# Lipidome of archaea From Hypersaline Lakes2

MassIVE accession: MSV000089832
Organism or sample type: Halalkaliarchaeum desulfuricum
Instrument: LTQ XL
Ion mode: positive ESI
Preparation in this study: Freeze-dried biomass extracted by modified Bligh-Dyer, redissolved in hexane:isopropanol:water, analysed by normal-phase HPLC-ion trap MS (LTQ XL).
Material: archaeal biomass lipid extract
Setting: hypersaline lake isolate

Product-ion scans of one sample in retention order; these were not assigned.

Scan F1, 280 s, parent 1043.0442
233.193:6587, 261.871:2136, 270.698:3804, 291.125:10000, 320.090:1901, 349.059:5410, 357.440:4766, 386.691:4226, 407.473:4141, 415.766:3230, 425.348:2563, 444.943:2278, 465.311:3015, 474.216:3191, 482.777:2286, 502.811:2303, 523.307:3494, 524.441:1970, 532.114:3274, 556.662:1942, 561.065:3767, 590.023:3525, 614.589:2864, 616.432:1895, 619.070:4790, 656.632:2266, 674.562:1915, 676.884:2130, 677.550:3376, 706.061:4702, 733.036:2286, 734.913:3428, 764.206:3025, 788.721:2288, 790.610:2627, 831.908:2324

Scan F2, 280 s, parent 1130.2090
233.239:7847, 291.030:7573, 299.872:8921, 328.889:3899, 349.233:5249, 357.815:4741, 415.997:4871, 444.657:6719, 465.193:7661, 473.954:5049, 502.844:5029, 532.102:4214, 556.551:3259, 561.005:10000, 589.963:4570, 598.582:4226, 614.648:4988, 618.898:7671, 619.571:4114, 648.023:4377, 672.639:3584, 674.622:3491, 730.545:5669, 732.820:4709, 735.147:8579, 764.447:4895, 790.683:3962, 792.987:3491, 830.392:3628, 848.906:5825, 906.802:3308, 938.150:3352, 964.043:3228, 964.982:3738, 967.857:4551, 1127.954:3630

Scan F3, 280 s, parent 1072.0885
233.045:10000, 270.725:4656, 291.101:7300, 299.765:8765, 328.718:9995, 348.784:3948, 357.699:8472, 407.209:8955, 416.005:4426, 425.449:3071, 444.916:6079, 465.314:8608, 473.747:3257, 483.351:3713, 503.111:6978, 532.101:6289, 556.443:3013, 560.853:4785, 614.679:4553, 619.100:3208, 647.990:4607, 656.475:3096, 674.701:3171, 677.065:6216, 730.566:4651, 732.690:3970, 734.723:3940, 763.948:3999, 788.690:4202, 790.687:3000, 846.747:3552, 848.818:3152, 904.884:3477, 906.715:4238, 964.678:3303, 1069.671:4014

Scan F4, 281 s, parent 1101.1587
233.163:5581, 291.272:10000, 328.763:4753, 349.181:4109, 357.750:3682, 367.280:3193, 386.700:2893, 407.255:5835, 415.806:2776, 424.476:3018, 444.695:3306, 465.444:5815, 474.113:2737, 502.929:4119, 523.074:4751, 531.787:6626, 541.163:3044, 556.424:3457, 560.914:2832, 589.978:8696, 598.341:3638, 614.565:5342, 618.792:4485, 706.010:3245, 735.182:3381, 788.688:3118, 789.821:3450, 790.579:2786, 793.169:4504, 846.575:3594, 848.803:4382, 904.520:3894, 906.828:2954, 909.216:4382, 964.857:4119, 1099.475:2632

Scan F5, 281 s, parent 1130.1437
233.101:7588, 291.320:8101, 299.717:9087, 319.956:4294, 328.761:7217, 348.980:7964, 357.685:4978, 386.881:10000, 407.417:5571, 416.009:5156, 444.725:4866, 473.945:7534, 503.015:5059, 532.117:4895, 540.605:4451, 560.757:5376, 561.451:4070, 590.050:4399, 619.334:5156, 656.498:6401, 672.585:4907, 674.606:4102, 677.020:6016, 706.213:5083, 714.642:4441, 730.652:5063, 732.647:6089, 735.179:4255, 764.208:5630, 788.589:7007, 848.811:4072, 849.719:4712, 904.773:4812, 906.773:4983, 964.894:4111, 1127.770:4644

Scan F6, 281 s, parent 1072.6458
233.215:10000, 291.270:8940, 328.779:6377, 349.177:6611, 358.301:3176, 386.796:5137, 407.156:9507, 415.947:7671, 444.712:4966, 445.405:3357, 465.444:5601, 473.853:6045, 474.544:4482, 483.236:3154, 502.846:6221, 523.318:3438, 532.138:6499, 560.982:5264, 590.110:4512, 614.529:4490, 616.587:3501, 619.014:3533, 647.823:3250, 656.603:3779, 672.608:4265, 674.725:4961, 677.141:5312, 730.669:4377, 732.648:4209, 735.300:5356, 793.190:3123, 846.603:3743, 847.632:3132, 848.728:4475, 906.643:3379, 1069.870:3420

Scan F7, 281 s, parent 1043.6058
233.149:10000, 291.353:6865, 299.691:7627, 329.036:6226, 349.161:9971, 386.897:6221, 407.141:8701, 415.797:9688, 444.907:5415, 465.425:4155, 473.860:4106, 482.457:3601, 500.471:2939, 502.788:5010, 523.254:3298, 532.097:3906, 556.532:3042, 560.981:5015, 590.204:4436, 598.635:3057, 614.547:3035, 619.153:8057, 647.850:4226, 674.726:5938, 676.982:5381, 705.964:4038, 730.522:4141, 731.655:3896, 732.642:3374, 788.710:4590, 793.171:5137, 846.745:3108, 904.669:3391, 964.890:3621, 1005.785:3411, 1022.890:3167

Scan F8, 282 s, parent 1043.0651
233.167:10000, 261.974:3000, 291.133:7788, 300.009:4771, 348.676:3352, 357.679:4475, 407.141:6772, 415.691:3704, 445.023:4541, 465.304:6577, 474.102:5410, 482.674:2537, 498.488:2903, 503.403:2729, 523.163:4436, 531.897:5190, 532.516:3892, 540.597:2578, 556.457:4089, 561.051:7485, 598.542:3555, 614.539:5708, 616.594:3027, 619.705:3447, 672.619:2732, 674.655:2732, 677.034:3789, 730.667:3845, 735.158:5166, 764.219:3901, 788.799:5610, 846.867:2505, 851.584:3450, 888.868:3528, 906.715:2913, 962.672:3066

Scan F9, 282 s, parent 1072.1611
233.176:10000, 291.298:7441, 299.878:5801, 308.358:2617, 328.769:6562, 349.182:6602, 386.896:3806, 407.161:4910, 415.894:5005, 444.781:3213, 445.483:3359, 465.312:4092, 474.092:8027, 503.061:4949, 523.465:2705, 531.871:3357, 561.008:6724, 590.274:4500, 614.633:3413, 618.829:3289, 647.840:5703, 672.628:3452, 674.642:3477, 677.245:3872, 730.585:3088, 732.739:3386, 734.922:4673, 788.630:4927, 790.673:3054, 793.132:2683, 830.763:2600, 846.744:3591, 848.770:3499, 906.806:3240, 1022.937:2759, 1070.027:2710

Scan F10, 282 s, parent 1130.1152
233.153:8960, 291.325:10000, 349.095:7031, 386.806:4941, 407.203:6548, 415.919:6812, 445.077:7715, 465.184:7451, 473.833:4749, 482.679:5464, 531.939:6904, 558.569:5132, 560.937:6230, 614.687:5049, 618.869:7993, 619.711:5786, 647.658:5303, 648.390:5977, 672.478:6445, 674.563:6714, 706.146:7866, 734.813:5801, 764.028:7114, 788.706:6924, 789.713:5386, 790.687:8530, 792.903:7759, 848.659:8774, 906.737:5635, 907.626:5190, 938.789:4785, 962.757:5020, 963.793:6406, 1021.965:5454, 1080.909:4824, 1127.927:7432

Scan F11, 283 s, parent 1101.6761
233.179:9194, 328.772:8047, 349.356:6592, 386.718:5898, 387.660:3198, 407.260:4910, 416.092:10000, 424.434:3130, 465.226:6626, 473.938:7329, 482.495:4485, 483.498:2952, 498.471:3447, 523.209:3264, 531.914:3169, 561.171:6514, 590.120:6479, 619.289:7505, 648.462:4302, 674.700:3723, 677.114:5049, 705.892:3196, 706.799:3105, 730.583:2944, 732.672:4568, 735.178:3208, 764.257:3438, 790.598:3989, 848.796:3147, 904.770:5068, 906.800:3250, 909.989:2930, 962.872:4307, 965.043:4670, 1022.972:3398, 1080.648:5156

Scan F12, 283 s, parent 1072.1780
262.255:6592, 291.253:9834, 328.982:9438, 349.361:4146, 357.786:5776, 407.195:5991, 424.253:4167, 465.259:4714, 502.733:6450, 523.313:5454, 531.903:8608, 540.392:3096, 556.612:4241, 561.180:10000, 589.962:4333, 598.580:4773, 614.480:4734, 616.721:4377, 619.171:6338, 648.156:8018, 657.627:4243, 672.731:3596, 673.472:3191, 674.564:3340, 677.621:3462, 697.430:3433, 732.648:5137, 735.215:4854, 788.562:5264, 793.022:3660, 846.768:4497, 847.772:3438, 848.801:3772, 904.842:4153, 964.803:3433, 1069.831:3198

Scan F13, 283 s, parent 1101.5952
233.199:7637, 291.179:10000, 308.379:4468, 329.031:5283, 349.199:7729, 357.703:7021, 386.693:5068, 407.452:4939, 425.390:5142, 444.859:8096, 465.337:5400, 474.145:9951, 482.509:4846, 483.552:5640, 502.791:7236, 523.445:5347, 532.172:6367, 540.449:4705, 556.436:4993, 560.837:6934, 589.978:5298, 614.667:5679, 616.589:4590, 619.083:8052, 648.048:5977, 672.463:6562, 674.569:6694, 706.060:5259, 732.704:6279, 735.397:4858, 764.066:6953, 790.644:4873, 822.131:5303, 846.765:7168, 848.724:5356, 909.305:7632

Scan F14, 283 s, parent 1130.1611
270.932:5088, 291.082:10000, 349.145:6050, 386.924:4602, 407.368:5527, 415.781:3726, 424.358:3528, 444.874:4636, 465.305:4648, 473.839:3818, 503.062:5806, 532.115:4377, 540.472:3381, 556.559:3955, 561.120:8989, 589.899:3347, 598.471:4563, 614.455:4043, 619.168:5391, 648.172:4390, 672.549:3486, 676.943:4014, 730.717:4265, 732.723:4729, 735.254:3640, 763.860:3489, 788.642:4373, 790.676:3965, 793.140:6152, 846.610:5815, 848.485:4062, 851.044:3723, 962.807:4363, 964.850:4358, 1022.856:3821, 1080.808:3477

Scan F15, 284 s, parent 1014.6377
233.175:10000, 270.696:6538, 291.157:7285, 328.856:7510, 349.066:4497, 357.810:3921, 367.358:2749, 407.166:6440, 415.854:5361, 445.108:6191, 465.146:5190, 474.065:7144, 502.874:3000, 523.357:2812, 532.076:5405, 558.470:2578, 561.025:8555, 590.037:4265, 590.750:3042, 614.591:2551, 616.718:3020, 618.922:3811, 619.580:3557, 648.495:3250, 672.523:3030, 676.918:3037, 706.058:2920, 730.665:3323, 735.551:2632, 764.703:2783, 790.649:2959, 793.111:3218, 822.149:4817, 848.761:2651, 906.867:2581, 976.304:2712

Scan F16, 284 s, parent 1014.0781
233.206:8618, 262.025:3752, 291.181:10000, 299.780:7378, 349.260:5225, 357.803:5522, 386.917:4331, 407.321:5420, 415.788:4746, 425.486:2744, 444.986:7261, 465.241:5000, 474.152:3628, 503.130:6265, 523.383:3882, 531.842:4231, 556.454:3018, 558.631:2205, 561.108:3711, 590.114:6011, 614.559:2278, 616.635:2284, 619.167:4121, 648.072:4829, 672.628:2837, 674.628:2308, 677.251:3201, 705.928:2455, 730.520:3330, 735.013:3552, 788.700:3474, 793.756:2561, 846.633:2659, 848.829:2267, 851.037:2305, 1011.886:3445

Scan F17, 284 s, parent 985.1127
233.206:10000, 262.294:2712, 270.735:4956, 291.107:8267, 299.786:5933, 320.075:2463, 349.357:3806, 357.835:7803, 387.330:3267, 407.239:5024, 415.734:3667, 444.853:4072, 465.216:4592, 474.025:3379, 483.561:2488, 502.879:3704, 523.588:2089, 532.026:4397, 556.660:2500, 561.146:4741, 589.807:4121, 614.437:1843, 616.639:2469, 618.906:2727, 648.100:2583, 672.569:3044, 674.759:2620, 706.116:5039, 730.543:3245, 732.667:2341, 735.085:4438, 764.105:3579, 788.670:4556, 790.770:2085, 822.201:2198, 846.835:2412

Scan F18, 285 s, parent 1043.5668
262.127:5742, 271.282:4497, 291.230:10000, 349.306:5083, 357.824:7241, 366.369:3540, 367.433:4082, 386.873:9062, 416.071:5879, 424.438:3340, 425.356:3425, 445.081:5376, 465.227:5400, 473.727:5078, 482.537:3906, 502.925:4487, 523.273:4585, 532.185:5693, 540.452:4824, 561.045:6211, 589.967:4854, 590.617:3818, 616.539:3364, 618.912:4341, 647.753:3706, 648.641:3765, 672.596:6592, 674.632:4712, 677.438:3425, 730.724:3865, 735.652:3691, 788.452:4692, 790.637:4575, 822.150:3425, 830.834:4033, 1022.673:3423

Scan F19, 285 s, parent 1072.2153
233.178:10000, 262.226:3193, 291.224:8643, 328.817:5361, 349.258:5483, 357.890:4783, 386.701:4648, 407.263:6406, 415.803:4087, 425.425:3699, 444.912:7642, 465.379:6304, 473.883:5366, 483.429:4121, 502.856:5308, 503.566:3430, 523.234:5332, 532.165:4866, 556.618:3916, 561.208:4949, 590.111:7007, 614.547:3711, 616.654:3579, 618.900:4375, 648.042:3462, 656.692:4255, 730.720:4534, 734.804:3643, 764.267:5835, 788.634:3606, 793.259:6606, 846.627:3923, 848.709:5366, 906.868:3528, 964.835:4272, 1069.982:4360

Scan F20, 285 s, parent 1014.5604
233.137:10000, 262.000:3577, 291.119:8120, 299.859:5898, 349.353:5425, 357.914:6055, 367.362:2822, 387.025:7529, 407.226:6694, 415.839:2993, 445.139:3311, 465.267:4199, 473.918:4373, 502.876:5410, 523.446:3079, 531.767:3691, 556.492:2500, 560.892:5767, 589.766:4792, 590.574:3772, 614.587:4619, 618.752:4507, 619.549:2859, 648.176:6309, 674.720:2507, 676.843:3806, 730.622:3438, 732.662:3254, 764.137:3613, 788.651:2754, 790.580:2751, 792.944:2505, 846.770:3301, 848.823:2808, 996.936:3193, 1011.844:2527

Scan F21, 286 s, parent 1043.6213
233.067:10000, 241.278:3127, 291.266:7749, 299.771:7251, 328.717:6938, 349.127:6748, 386.651:3450, 407.148:8047, 415.792:5508, 444.689:3770, 465.335:8140, 474.032:6621, 483.368:2939, 502.929:6499, 523.186:4480, 532.061:8521, 540.433:2820, 556.379:3054, 561.065:8203, 590.182:8687, 618.956:3440, 648.174:5693, 672.558:3550, 676.895:3787, 706.361:4714, 730.568:3616, 732.679:3538, 735.401:3076, 764.081:4531, 788.604:2830, 790.782:2764, 793.409:3572, 846.642:2852, 848.737:2854, 851.286:4067, 964.914:3706

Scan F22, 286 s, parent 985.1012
233.158:10000, 241.828:3298, 261.984:4468, 291.155:6919, 349.071:6294, 357.819:4707, 386.703:4500, 407.221:7876, 415.977:5205, 425.380:2098, 444.910:6162, 465.225:4939, 473.860:3635, 482.474:2520, 502.835:4629, 503.603:2262, 523.571:3599, 532.064:4219, 560.869:3364, 589.871:3992, 590.556:2556, 598.551:2200, 614.473:2094, 616.590:2115, 619.084:5195, 648.068:3582, 672.558:2734, 706.096:3438, 730.640:2595, 735.013:3345, 764.179:3474, 788.591:2554, 790.678:3101, 793.335:2622, 906.564:2124, 947.121:2277

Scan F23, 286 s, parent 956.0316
233.158:10000, 262.102:2905, 291.121:7559, 300.322:2369, 328.693:7666, 349.161:6289, 357.842:6943, 387.271:2081, 407.217:8335, 415.849:5640, 425.427:2583, 444.867:5825, 465.277:4646, 473.864:6567, 483.350:2155, 502.953:6973, 523.197:2469, 531.969:7002, 541.575:2031, 556.530:2942, 561.037:6758, 589.967:6572, 614.523:3372, 616.647:2328, 618.944:6040, 672.510:2328, 676.908:3354, 677.671:2207, 705.997:3884, 730.584:3298, 735.168:3594, 764.265:2485, 788.683:2122, 793.238:2896, 846.671:2371, 953.850:2871

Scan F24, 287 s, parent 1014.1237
233.224:10000, 241.778:3396, 270.769:6543, 291.070:9058, 320.073:2810, 349.119:5776, 357.873:8203, 386.696:7661, 407.206:9253, 415.739:7935, 444.763:4351, 465.151:7080, 473.781:4392, 482.465:3452, 483.410:3596, 502.854:4312, 523.300:4915, 531.731:4536, 561.306:7188, 589.795:2678, 590.561:4255, 618.966:3887, 619.763:3633, 648.202:3862, 672.580:4636, 676.756:3176, 677.629:3901, 705.770:2957, 732.725:2976, 735.066:3420, 764.062:3594, 788.744:3052, 790.576:4241, 822.232:3508, 848.687:3127, 1011.872:3201

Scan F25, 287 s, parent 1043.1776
233.146:10000, 291.217:9805, 328.752:6382, 349.142:4912, 357.672:5674, 386.742:4878, 407.392:6880, 416.014:3516, 425.396:3408, 444.718:5127, 465.206:4580, 473.831:3564, 498.528:2710, 502.989:3442, 532.039:4719, 556.476:2430, 560.773:4102, 590.062:5010, 614.647:2642, 616.524:2803, 619.526:3369, 648.169:8779, 677.184:4583, 705.784:2625, 706.406:3064, 730.489:4536, 732.599:2852, 735.487:2656, 764.865:2844, 772.636:2515, 788.667:3589, 792.809:2424, 904.829:2388, 905.796:2527, 1022.781:2468, 1025.886:3755

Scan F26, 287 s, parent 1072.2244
233.246:10000, 291.165:8013, 299.684:4250, 328.756:6992, 349.315:3047, 386.709:5298, 407.276:7563, 415.801:3687, 445.026:7690, 465.430:4087, 502.696:5610, 523.282:3701, 531.988:5415, 540.491:4172, 556.589:5244, 558.421:3867, 560.869:3208, 561.624:3250, 589.711:5586, 618.893:5181, 648.073:3245, 672.546:3369, 705.855:3423, 730.614:4194, 732.578:3713, 764.155:3489, 788.521:7676, 846.788:3296, 848.709:4438, 906.682:3984, 946.694:3108, 962.806:3113, 964.784:3425, 1020.958:3374, 1022.646:3467, 1069.704:5459

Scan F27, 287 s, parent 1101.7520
233.233:10000, 291.363:5815, 299.860:7354, 328.693:4648, 349.164:7764, 386.754:5601, 407.271:5645, 415.750:3293, 465.332:5889, 473.895:6865, 482.394:3154, 483.459:3694, 503.067:6978, 531.887:4622, 541.424:3308, 561.035:7925, 589.904:3425, 598.563:3853, 614.508:3818, 618.795:3933, 619.673:3901, 648.130:7466, 676.784:3801, 705.940:3362, 730.591:4890, 732.747:5522, 735.283:4500, 764.241:4504, 772.788:3186, 790.642:3850, 793.696:3284, 822.200:3127, 847.746:3484, 851.216:3452, 904.709:3398, 906.786:3770

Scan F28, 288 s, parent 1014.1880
233.169:10000, 291.189:6528, 349.187:4905, 386.884:6436, 407.193:5942, 415.664:3516, 424.277:2128, 444.934:4927, 465.224:4834, 473.924:3867, 483.465:2308, 503.032:5464, 523.242:4148, 531.831:2678, 556.611:2019, 558.455:2144, 561.257:3457, 589.735:2161, 590.579:3000, 614.580:3909, 616.714:2170, 619.133:3076, 648.200:5996, 656.599:2319, 672.528:3564, 674.611:2915, 676.865:2561, 706.097:2512, 730.802:2040, 732.617:2311, 790.718:3259, 792.962:2111, 822.206:2686, 848.764:3271, 904.681:2085, 1011.882:4368

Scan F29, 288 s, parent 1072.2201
233.066:10000, 262.043:5039, 291.090:7100, 328.718:6851, 349.113:3618, 386.705:6724, 407.424:6338, 415.845:6953, 444.904:5039, 465.280:4570, 473.964:6572, 482.531:3333, 498.469:2903, 503.106:4651, 523.404:3672, 531.940:4209, 540.545:3357, 560.932:5005, 589.960:4155, 598.644:3672, 614.455:2913, 619.254:3323, 672.626:3232, 706.131:3010, 730.581:2837, 732.804:3418, 735.234:3652, 763.997:5225, 790.758:3137, 793.171:3325, 822.167:3367, 830.774:2637, 851.282:3040, 904.880:4460, 909.045:2961, 964.856:3606

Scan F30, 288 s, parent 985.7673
233.073:10000, 241.816:4001, 270.848:7905, 291.274:6479, 299.729:8882, 328.682:5596, 349.099:6069, 357.675:4185, 386.884:8057, 407.282:6782, 416.179:4868, 444.999:6714, 465.265:4143, 473.895:6597, 474.997:2350, 503.030:6172, 523.311:3728, 532.673:2522, 556.454:2277, 558.580:2581, 561.067:5527, 590.052:5171, 614.556:3423, 619.119:4661, 647.871:3330, 656.515:2383, 672.635:2686, 674.658:2363, 677.026:3821, 706.055:4385, 735.129:3447, 790.629:2157, 793.116:3464, 822.221:3518, 846.711:2510, 904.786:2295

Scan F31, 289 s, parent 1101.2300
233.087:7476, 291.246:10000, 299.823:5654, 349.257:5127, 357.681:6406, 386.809:7100, 407.348:5386, 415.857:6470, 444.874:5420, 465.330:7686, 473.780:4597, 482.547:3484, 503.063:9292, 531.958:3420, 532.621:5073, 556.569:4590, 560.833:7554, 589.991:3547, 614.744:4189, 618.897:5962, 648.820:4260, 672.639:3770, 674.642:4226, 677.156:4873, 705.988:3362, 714.794:3643, 732.650:3975, 735.146:4553, 788.862:4521, 790.640:4636, 793.182:3950, 846.714:4248, 848.834:3716, 906.722:4241, 962.758:3242, 1080.780:3286

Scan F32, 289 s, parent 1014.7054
233.172:10000, 262.109:4272, 270.791:6821, 291.098:8179, 320.185:2327, 328.671:6309, 349.300:3918, 357.725:5493, 407.274:5405, 415.981:7012, 440.438:2336, 445.008:6113, 465.206:4731, 474.319:3804, 482.588:3394, 502.744:4688, 503.587:2539, 522.794:2505, 523.492:2927, 532.057:3572, 540.356:2332, 556.611:3071, 558.631:2305, 561.045:5664, 590.045:3552, 598.435:2235, 614.562:2310, 619.076:5513, 648.177:5913, 672.535:2495, 677.024:3835, 730.669:3669, 732.686:3679, 735.052:3430, 788.612:2981, 790.655:3274

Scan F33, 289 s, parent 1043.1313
233.108:10000, 262.006:4348, 291.102:8257, 328.743:6836, 349.265:5498, 386.772:5703, 407.286:5815, 416.002:5771, 425.337:2893, 444.937:8496, 465.286:7168, 473.814:4224, 482.441:3635, 498.430:2817, 502.949:4651, 523.153:3213, 532.204:5337, 556.495:3430, 560.965:5723, 589.816:5879, 619.052:6855, 648.033:3215, 672.601:3235, 676.820:3091, 706.165:4023, 730.669:3140, 731.705:2683, 732.651:3027, 734.951:3130, 764.149:3254, 790.720:3293, 793.790:2715, 822.216:3450, 848.606:3340, 962.838:2935, 964.692:2827

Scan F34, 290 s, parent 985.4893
233.123:10000, 262.156:2859, 291.278:6177, 299.830:4878, 349.244:3364, 357.809:5918, 386.830:5698, 407.174:5723, 415.799:3835, 444.882:4133, 465.274:4128, 474.121:4509, 503.114:6040, 523.271:2274, 531.876:2600, 532.643:2146, 558.607:2759, 561.230:4897, 589.854:3596, 590.521:2759, 614.474:2852, 618.862:3708, 619.663:2148, 648.059:3970, 656.578:2122, 672.587:2637, 677.048:4580, 705.835:2072, 706.556:2644, 730.540:2478, 731.595:1998, 734.939:2783, 764.215:2732, 788.585:2401, 848.809:2252, 904.695:2482

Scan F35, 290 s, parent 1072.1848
233.197:10000, 262.099:3438, 270.906:5708, 291.072:8438, 299.674:8506, 308.275:2817, 349.302:2744, 357.843:4116, 386.884:7144, 407.245:8042, 415.796:5356, 444.974:5342, 465.155:3928, 474.000:5225, 482.652:3076, 503.039:5317, 523.017:3616, 532.026:6665, 556.596:2976, 560.837:4287, 589.891:5063, 618.952:4543, 647.787:3474, 672.500:2920, 674.625:3845, 677.115:4031, 706.011:4060, 714.577:3188, 730.743:3596, 732.751:2910, 735.020:4448, 788.719:3201, 790.682:4497, 904.761:3743, 906.825:4131, 964.902:3108

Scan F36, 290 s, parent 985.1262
233.076:10000, 262.311:2891, 291.295:6885, 328.830:6021, 349.152:6211, 357.918:4609, 386.716:5811, 407.115:5405, 415.991:3506, 424.435:2817, 425.489:2654, 445.105:7866, 465.498:4216, 473.973:6772, 503.060:7754, 531.780:5532, 540.442:2360, 541.496:2466, 556.567:2185, 560.894:5610, 590.094:4932, 614.548:2263, 616.111:2233, 619.071:6909, 648.116:4783, 672.646:2113, 674.611:2512, 677.016:4333, 706.502:3345, 730.565:2605, 732.594:2520, 734.795:2800, 763.948:2976, 764.911:2095, 848.813:2517, 906.824:2273

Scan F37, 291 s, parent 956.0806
233.097:10000, 262.142:3599, 291.222:6338, 299.730:6274, 308.269:2844, 328.088:2479, 328.865:5879, 349.076:5137, 357.756:2717, 386.867:7280, 407.110:7139, 415.845:4978, 444.845:4343, 465.465:3579, 473.854:4092, 502.994:5049, 523.328:2473, 532.119:6025, 558.524:2313, 560.948:7393, 590.066:5649, 614.452:2454, 618.850:3049, 647.815:2776, 672.585:3657, 676.926:2693, 706.119:4033, 730.583:3418, 732.581:2375, 764.033:3113, 788.721:2517, 793.251:2386, 846.809:2329, 906.742:2444, 938.988:2472, 953.632:2844

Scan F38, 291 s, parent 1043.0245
261.802:2812, 291.133:10000, 299.781:5361, 357.666:8818, 386.811:4849, 407.241:7637, 408.287:2820, 415.957:5269, 445.095:6030, 465.331:4016, 473.524:2910, 474.394:4568, 498.454:3704, 502.820:4712, 523.253:4629, 532.104:6782, 540.513:3101, 556.679:3364, 561.157:6592, 589.878:4326, 598.541:5059, 614.445:3501, 616.559:3047, 619.043:5278, 648.182:5371, 656.646:2825, 672.520:3550, 677.844:3354, 706.120:4697, 730.676:4058, 764.353:3071, 790.863:3105, 793.114:4814, 822.014:3101, 904.776:2937, 906.880:3162

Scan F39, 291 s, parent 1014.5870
233.189:10000, 262.195:3215, 291.167:6211, 299.019:2074, 299.841:4958, 328.996:7319, 349.352:2776, 357.751:4646, 386.841:7207, 407.151:7256, 415.740:3928, 445.031:5352, 465.252:3975, 474.085:4385, 482.506:2318, 483.464:2170, 502.956:3945, 523.252:2321, 532.000:4875, 556.540:3584, 561.092:4368, 589.906:2917, 619.506:2708, 648.154:3289, 672.555:2480, 674.546:2356, 676.666:3650, 677.625:2695, 706.061:2698, 732.599:3257, 735.061:3831, 788.484:2386, 790.637:2507, 793.087:2761, 848.735:3235, 906.677:2253

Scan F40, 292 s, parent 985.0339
233.172:10000, 241.811:3887, 291.057:5869, 300.142:2622, 320.133:1907, 349.331:3628, 357.863:5542, 386.876:5215, 407.285:5288, 416.281:2590, 425.470:1853, 444.974:3762, 465.217:3545, 474.047:5459, 482.390:2229, 500.500:1807, 502.835:4263, 523.157:2242, 532.120:4758, 540.424:2136, 556.597:1896, 560.936:3179, 590.579:2776, 614.454:2173, 618.856:2783, 647.698:2266, 648.402:2856, 672.612:2510, 674.509:2130, 706.296:3169, 730.713:2451, 735.137:2815, 788.551:2627, 846.741:2050, 906.892:2162, 946.947:1843
